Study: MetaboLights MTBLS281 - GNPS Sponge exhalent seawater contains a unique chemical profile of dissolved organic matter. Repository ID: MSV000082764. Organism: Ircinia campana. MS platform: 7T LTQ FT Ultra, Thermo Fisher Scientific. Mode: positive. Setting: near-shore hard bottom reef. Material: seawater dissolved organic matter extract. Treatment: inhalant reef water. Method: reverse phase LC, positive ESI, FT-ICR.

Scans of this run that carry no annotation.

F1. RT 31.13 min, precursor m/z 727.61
Major: 258.735	357.155	357.944	403.299	418.995	431.994	433.002	447.212	451.169	461.164	475.430	478.400	523.539	566.306	567.486	592.065	616.116	659.053	691.772	697.516	709.311	710.378

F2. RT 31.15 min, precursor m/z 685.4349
Major: 261.236	355.216	395.269	434.241	440.090	458.258	463.111	466.078	468.151	473.920	479.420	523.269	526.471	558.910	605.331	617.198	628.303	639.419	640.485	641.472	642.309	668.468

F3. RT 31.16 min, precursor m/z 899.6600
Major: 320.039	337.089	396.293	405.181	515.057	547.027	575.447	590.931	609.558	610.655	613.709	618.310	642.218	703.146	715.510	721.452	755.088	771.366	852.472	855.961	871.789	880.567

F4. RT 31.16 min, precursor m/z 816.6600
Major: 342.140	360.155	389.127	405.009	427.000	498.420	510.482	551.302	607.959	633.227	653.135	683.298	685.348	686.254	744.296	748.224	757.358	758.471	774.890	780.281	798.543	800.448

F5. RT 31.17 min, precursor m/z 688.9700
Major: 246.010	302.162	345.963	377.317	380.048	389.322	443.264	470.979	473.265	484.406	493.921	559.234	563.965	579.422	605.084	617.734	627.070	643.535	651.954	663.225	670.390	671.161

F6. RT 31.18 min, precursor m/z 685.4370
Major: 214.851	253.979	353.150	364.056	402.401	482.324	520.768	537.300	544.128	597.403	599.291	601.321	614.380	618.650	628.376	641.457	642.505	643.368	644.546	651.379	664.718	669.206

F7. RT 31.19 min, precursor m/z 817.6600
Major: 341.249	345.202	421.117	486.591	501.672	507.296	517.315	522.451	539.306	566.564	590.232	671.739	689.404	698.452	705.477	732.073	735.261	759.409	764.565	775.103	781.109	801.570

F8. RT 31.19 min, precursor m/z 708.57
Major: 363.211	384.090	547.279	641.346	648.497	663.280	677.154	690.295
Minor: 333.029	398.236	473.226	535.322	542.308	556.303	607.385	630.647	634.573	637.217	639.862	645.058	647.481	679.417

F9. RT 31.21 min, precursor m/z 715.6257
Major: 383.165	386.404	390.935	399.330	431.303	459.322	528.913	570.260	573.322	584.232	590.093	619.032	630.382	636.201	653.225	657.774	669.914	671.116	671.901	679.481	697.358	697.960

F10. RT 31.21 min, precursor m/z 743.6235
Major: 333.137	393.868	475.122	494.460	534.958	545.231	546.664	555.060	573.143	591.031	598.396	606.894	617.015	655.115	676.106	676.657	680.279	682.075	684.568	698.159	726.428	727.486

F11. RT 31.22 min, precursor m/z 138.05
Major: 68.044	83.031	95.860	96.946	109.953	110.880	121.085	122.980	129.004
Minor: 91.954

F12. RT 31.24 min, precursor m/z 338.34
Major: 296.176	303.271	310.146	320.108	321.307
Minor: 128.084	142.002	163.018	205.215	207.009	212.123	226.257	240.282	254.239	267.286	278.172	279.030	282.215	292.071	293.061	294.236	311.114
